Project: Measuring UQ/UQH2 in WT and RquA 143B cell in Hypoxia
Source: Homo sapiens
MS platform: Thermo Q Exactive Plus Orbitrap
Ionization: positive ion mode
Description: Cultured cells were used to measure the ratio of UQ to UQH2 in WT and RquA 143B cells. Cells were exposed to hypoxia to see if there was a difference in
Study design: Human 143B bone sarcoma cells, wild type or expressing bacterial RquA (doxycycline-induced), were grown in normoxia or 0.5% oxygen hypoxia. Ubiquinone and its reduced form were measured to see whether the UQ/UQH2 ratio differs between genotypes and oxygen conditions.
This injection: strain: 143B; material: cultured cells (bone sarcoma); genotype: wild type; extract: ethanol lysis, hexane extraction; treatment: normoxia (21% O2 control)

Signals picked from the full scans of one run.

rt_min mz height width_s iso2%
7.21 618.641 9.7e4 8 -
7.21 602.612 9.7e4 8 -
7.21 797.543 7.6e4 11 -
7.21 814.530 4.8e4 5 -
7.21 915.790 4.4e4 7 -
7.21 704.551 4.2e4 3 -
7.22 641.646 7.4e4 106 -
7.22 931.754 6.8e4 8 -
7.22 617.635 6.8e4 5 -
7.25 824.773 6.5e4 7 -
7.26 829.724 1.5e5 9 19
7.28 618.644 7.4e4 2 -
7.28 793.572 5.4e4 1 -
7.29 793.583 4.9e4 1 -
7.29 630.770 4.3e4 5 -
7.30 772.498 4.5e4 1 -
7.30 921.756 5.4e4 1 -
7.30 750.537 4.5e4 20 -
7.30 814.531 4.4e4 3 -
7.30 807.567 4.3e4 23 -
7.31 617.645 6.4e4 7 -
7.31 938.760 6.4e4 10 -
7.31 857.732 4.6e4 8 -
7.32 937.757 8.9e4 10 -
7.32 828.481 5.5e4 6 -
7.33 835.695 4.5e4 2 -
7.33 704.566 5.0e4 1 -
7.33 767.565 4.4e4 4 -
7.36 869.719 5.3e4 1 -
7.36 911.743 2.4e5 9 -
7.37 638.622 5.9e4 14 -
7.38 890.820 5.1e4 10 -
7.38 617.634 5.3e4 1 -
7.38 840.746 5.0e4 12 -
7.38 912.744 1.5e5 9 17
7.39 869.736 7.0e4 2 -
7.39 832.585 5.3e4 1 -
7.41 814.521 4.4e4 5 -
7.41 828.481 5.0e4 2 -
7.42 895.745 1.4e5 15 -
7.42 618.638 8.0e4 8 -
7.42 626.601 5.4e4 14 -
7.42 630.770 4.6e4 3 -
7.42 908.760 4.2e4 7 -
7.42 813.731 9.7e4 9 -
7.42 839.749 7.6e4 12 -
7.42 984.848 4.2e4 3 -
7.44 617.646 6.0e4 2 -
7.44 865.793 5.1e4 10 -
7.44 864.815 4.4e4 4 -
7.44 886.733 1.3e5 9 -
7.45 891.807 5.0e4 7 -
7.45 832.560 6.4e4 10 -
7.45 617.635 5.8e4 2 -
7.46 885.730 2.0e5 9 -
7.46 870.759 1.0e5 9 -
7.46 896.739 7.3e4 1 -
7.46 872.726 7.0e4 2 -
7.46 983.847 5.3e4 24 -
7.46 767.568 4.8e4 8 -
7.46 805.571 4.2e4 4 -
7.46 828.500 5.0e4 2 -
7.47 869.753 1.5e5 10 -
7.47 887.731 5.5e4 10 -
7.47 798.530 4.4e4 3 -
7.49 943.828 5.1e4 8 -
7.49 913.738 4.5e4 3 -
7.50 896.724 6.3e4 4 -
7.50 828.483 4.8e4 1 -
7.50 606.695 1.6e5 13 -
7.50 959.783 5.3e4 12 -
7.51 605.610 5.7e4 22 -
7.52 859.717 6.1e4 14 -
7.52 798.541 5.0e4 2 -
7.52 630.770 4.5e4 6 -
7.52 648.743 4.2e4 21 -
7.52 933.770 6.2e4 17 -
7.52 843.725 5.1e4 13 -
7.52 767.576 5.0e4 12 -
7.55 828.498 5.3e4 4 -
7.56 917.817 6.8e4 12 -
7.57 869.731 7.9e4 2 -
7.58 814.539 4.5e4 6 -
7.59 618.635 8.2e4 8 -
7.59 834.681 5.6e4 3 -
7.60 834.684 5.1e4 1 -
7.61 798.544 4.3e4 1 -
7.62 935.805 1.9e5 9 22
7.62 626.602 6.4e4 5 -
7.62 954.767 4.5e4 10 -
7.63 602.611 8.5e4 22 -
7.63 869.711 7.6e4 11 -
7.63 798.535 5.2e4 2 -
7.63 814.525 4.9e4 1 -
7.63 704.562 4.5e4 14 -
7.63 617.634 7.2e4 17 -
7.63 828.489 6.9e4 3 -
7.63 630.770 4.3e4 7 -
7.63 638.623 5.8e4 15 -
7.63 767.579 4.6e4 2 -
7.64 930.858 6.3e4 9 -
7.65 870.707 4.2e4 2 -
7.67 814.521 4.4e4 2 -
7.67 602.616 6.7e4 1 -
7.67 814.538 5.2e4 4 -
7.69 909.263 8.4e4 11 28
7.69 904.837 2.0e5 8 -
7.69 977.786 7.2e4 12 -
7.69 676.769 6.2e4 26 -
7.69 767.569 5.0e4 5 -
7.70 906.259 1.8e5 11 -
7.70 907.260 1.6e5 11 -
7.70 927.166 5.2e4 7 -
7.70 617.645 5.9e4 1 -
7.71 908.259 1.5e5 10 -
7.72 828.482 5.6e4 1 -
7.72 906.855 5.4e4 10 -
7.72 706.797 4.2e4 32 -
7.72 617.645 6.3e4 3 -
7.72 626.602 5.4e4 9 -
7.73 828.497 7.0e4 5 -
7.73 798.541 5.8e4 4 -
7.73 725.554 5.0e4 17 -
7.73 606.553 4.4e4 18 -
7.78 704.565 4.8e4 6 -
7.78 618.647 8.3e4 2 -
7.78 919.711 4.5e4 27 -
7.78 767.571 4.5e4 3 -
7.79 828.484 6.5e4 3 -
7.81 834.685 5.3e4 20 -
7.81 878.823 1.9e5 10 -
7.81 828.497 7.1e4 1 -
7.81 814.533 6.2e4 23 -
7.81 798.537 5.7e4 11 -
7.81 638.627 5.3e4 2 -
7.81 630.770 4.6e4 7 -
7.82 748.564 9.8e4 15 -
7.82 705.804 1.3e5 30 -
7.82 617.634 6.4e4 4 -
7.82 626.604 5.7e4 8 -
7.82 879.834 1.0e5 8 -
7.82 823.511 5.5e4 25 -
7.82 704.550 4.4e4 3 -
7.83 704.801 2.2e5 30 -
7.83 690.786 6.5e4 26 -
7.83 767.570 5.5e4 16 -
7.84 638.623 5.2e4 5 -
7.85 618.645 8.0e4 6 -
7.85 617.634 5.8e4 1 -
7.86 617.645 6.4e4 1 -
7.88 618.637 7.5e4 2 -
7.89 617.635 6.7e4 10 -
7.90 704.565 4.5e4 5 -
7.91 805.572 4.9e4 16 -
7.91 850.478 4.2e4 16 -
7.91 869.689 4.5e4 5 -
7.93 602.607 6.3e4 1 -
7.93 626.597 5.3e4 6 -
7.97 709.521 5.5e4 87 -
7.98 734.831 1.6e5 42 -
7.98 602.612 8.5e4 26 -
7.98 818.563 7.5e4 83 -
7.98 798.538 6.2e4 2 -
7.98 638.626 6.2e4 7 -
7.98 823.514 6.0e4 5 -
7.98 763.865 5.8e4 55 -
7.98 704.564 5.5e4 1 -
7.98 873.730 2.4e5 10 25
7.98 910.788 4.6e4 3 -
7.98 852.821 4.2e4 11 -
8.00 638.626 5.4e4 3 -
8.00 704.565 4.4e4 1 -
8.01 735.826 4.5e4 31 -
8.02 748.852 6.0e4 54 -
8.03 704.566 4.2e4 3 -
8.03 618.636 6.8e4 3 -
8.04 718.818 1.9e5 40 -
8.04 867.786 1.6e5 14 -
8.04 605.526 5.2e4 2 -
8.05 893.710 4.5e4 10 -
8.07 798.532 5.8e4 6 -
8.09 626.601 6.0e4 6 -
8.09 725.555 5.4e4 31 -
8.09 893.706 4.6e4 7 -
8.09 616.640 2.6e5 133 -
8.09 796.538 2.5e5 47 -
8.09 762.868 2.3e5 58 -
8.09 806.566 1.1e5 67 -
8.09 719.821 1.1e5 39 -
8.09 804.570 8.9e4 47 -
8.09 814.538 6.6e4 15 -
8.09 629.614 6.4e4 108 -
8.09 823.514 6.4e4 64 -
8.09 939.771 6.4e4 10 -
8.09 767.570 6.3e4 9 -
8.09 638.629 5.7e4 7 -
8.09 829.485 5.4e4 33 -
8.09 802.459 5.3e4 65 -
8.09 893.680 4.8e4 2 -
8.09 865.519 4.8e4 38 -
